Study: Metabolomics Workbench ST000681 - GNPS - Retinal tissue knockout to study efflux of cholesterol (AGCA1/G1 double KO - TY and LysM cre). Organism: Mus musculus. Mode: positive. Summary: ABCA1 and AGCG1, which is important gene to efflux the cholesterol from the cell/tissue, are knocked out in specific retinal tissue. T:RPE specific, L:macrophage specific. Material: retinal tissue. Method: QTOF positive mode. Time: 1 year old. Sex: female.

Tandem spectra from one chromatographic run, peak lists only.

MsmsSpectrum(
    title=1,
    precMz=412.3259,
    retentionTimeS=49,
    masses=[407.1537, 304.3004, 212.2357, 209.1907, 395.3069, 407.2743, 395.2615, 133.0871, 209.1533, 395.2799, 407.2484, 287.2227, 87.0467, 283.1855, 59.0507, 269.2226, 191.1883, 351.0930],
    heights=[10000, 8604, 1760, 1024, 968, 671, 552, 481, 399, 381, 371, 362, 334, 325, 315, 307, 259, 253]
)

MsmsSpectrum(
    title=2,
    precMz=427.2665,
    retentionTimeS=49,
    masses=[59.0632, 304.3004, 407.1380, 407.1714, 407.1944, 395.2892, 212.2386, 407.2694, 412.3103, 412.3311, 412.2882, 412.1689, 209.1916, 412.2263, 395.2550, 304.1582, 377.2805, 351.0991],
    heights=[10000, 7817, 4336, 3215, 2893, 1414, 1120, 1042, 1023, 1009, 813, 599, 592, 499, 374, 343, 334, 322]
)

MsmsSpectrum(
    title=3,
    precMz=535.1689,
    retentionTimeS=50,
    masses=[453.1688, 451.1645, 395.1030, 535.1669, 524.2640, 331.1311, 475.1505, 387.1933, 437.1927, 433.1554, 377.0973, 507.2291, 339.0414],
    heights=[10000, 5220, 956, 786, 786, 771, 551, 467, 435, 332, 307, 228, 132]
)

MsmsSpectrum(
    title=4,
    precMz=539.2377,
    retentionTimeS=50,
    masses=[453.1679, 539.2402, 451.1658, 535.3287, 475.1489, 535.1685, 395.1026, 524.2612, 437.1944, 331.1298, 433.1581, 387.1920, 125.1088, 377.0889, 507.2279, 535.2348, 477.1602],
    heights=[10000, 6670, 3789, 1672, 931, 913, 614, 595, 577, 515, 314, 238, 235, 194, 188, 142, 120]
)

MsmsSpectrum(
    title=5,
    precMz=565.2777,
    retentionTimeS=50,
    masses=[539.2370, 565.2810, 453.1681, 451.1633, 509.2147, 59.0632, 535.3229, 535.1665, 437.1926, 395.1026, 539.3051, 524.2545, 475.1397, 477.1583, 331.1292, 475.1609, 449.1412, 509.2459],
    heights=[10000, 9365, 4810, 2030, 914, 890, 818, 600, 497, 334, 281, 267, 254, 234, 223, 211, 181, 178]
)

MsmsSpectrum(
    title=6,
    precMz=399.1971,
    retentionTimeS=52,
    masses=[290.2708, 313.1208, 369.1847, 343.1320, 399.1943, 242.2486, 230.2481, 119.0864, 227.0491, 287.0696, 257.0591, 317.1223, 175.0172, 369.2617, 149.0258, 283.1154, 173.0939, 235.1506],
    heights=[10000, 8301, 5635, 4382, 4143, 3069, 2893, 2092, 1027, 976, 966, 882, 847, 489, 477, 434, 417, 377]
)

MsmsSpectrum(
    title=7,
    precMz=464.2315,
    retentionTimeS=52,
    masses=[435.1576, 447.2067, 397.2005, 414.2299, 418.2198, 353.1871, 263.1279, 464.2285, 165.0314, 391.1435, 297.1244, 313.1193, 343.1389, 399.1944, 290.2713, 241.0637, 369.1844, 414.3233],
    heights=[10000, 6831, 2795, 1124, 936, 795, 756, 697, 541, 385, 287, 280, 233, 215, 193, 189, 145, 132]
)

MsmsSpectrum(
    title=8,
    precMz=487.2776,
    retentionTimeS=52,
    masses=[447.2057, 435.1593, 487.2801, 397.2039, 353.1881, 59.0632, 464.2254, 391.1443, 418.2187, 165.0301, 464.3468, 414.2224, 464.3221, 263.1246, 119.0867, 88.1144, 297.1277, 241.0622],
    heights=[10000, 5605, 4907, 1632, 1576, 1498, 1031, 825, 573, 569, 561, 544, 533, 382, 306, 297, 253, 235]
)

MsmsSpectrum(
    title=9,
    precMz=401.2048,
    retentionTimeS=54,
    masses=[381.1103, 163.0757, 59.0635, 343.1551, 381.2560, 381.1951, 301.1462, 345.1356, 379.8984, 360.1909, 133.0644, 381.3114, 275.1480, 119.0843, 343.2478, 381.2164, 384.1982, 188.1148],
    heights=[10000, 6343, 5791, 2576, 759, 406, 364, 339, 325, 322, 266, 236, 217, 201, 196, 179, 177, 172]
)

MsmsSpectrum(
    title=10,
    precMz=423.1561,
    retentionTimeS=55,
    masses=[423.1586, 381.1120, 401.2115, 163.0768, 343.1555, 406.1651, 350.1008, 360.1885, 381.2088, 381.2605, 401.2809, 401.3621, 294.0345, 188.1133, 133.0648, 401.2621, 401.3019, 169.1034],
    heights=[10000, 4500, 1497, 1476, 1242, 519, 357, 157, 140, 124, 122, 111, 109, 105, 97, 94, 94, 94]
)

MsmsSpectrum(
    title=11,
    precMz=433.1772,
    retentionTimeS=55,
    masses=[416.2165, 423.1585, 119.0863, 120.0896, 135.0811, 282.1419, 381.1101, 133.0645, 136.0842, 281.1391, 134.0677, 433.1753, 415.2141, 343.1557, 350.1048, 129.0556, 147.0641, 398.2081],
    heights=[10000, 4375, 4219, 2539, 1945, 1757, 1255, 1236, 1112, 1017, 638, 277, 266, 265, 210, 201, 196, 189]
)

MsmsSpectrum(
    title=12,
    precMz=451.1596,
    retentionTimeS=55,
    masses=[416.2170, 451.1660, 423.1608, 282.1447, 433.2409, 281.1418, 395.1036, 119.0864, 135.0808, 433.1580, 434.1856, 331.1310, 381.1105, 120.0901, 133.0659, 136.0832, 377.0969, 134.0698],
    heights=[10000, 4753, 2157, 1400, 1078, 930, 840, 717, 661, 600, 594, 576, 524, 494, 483, 339, 304, 273]
)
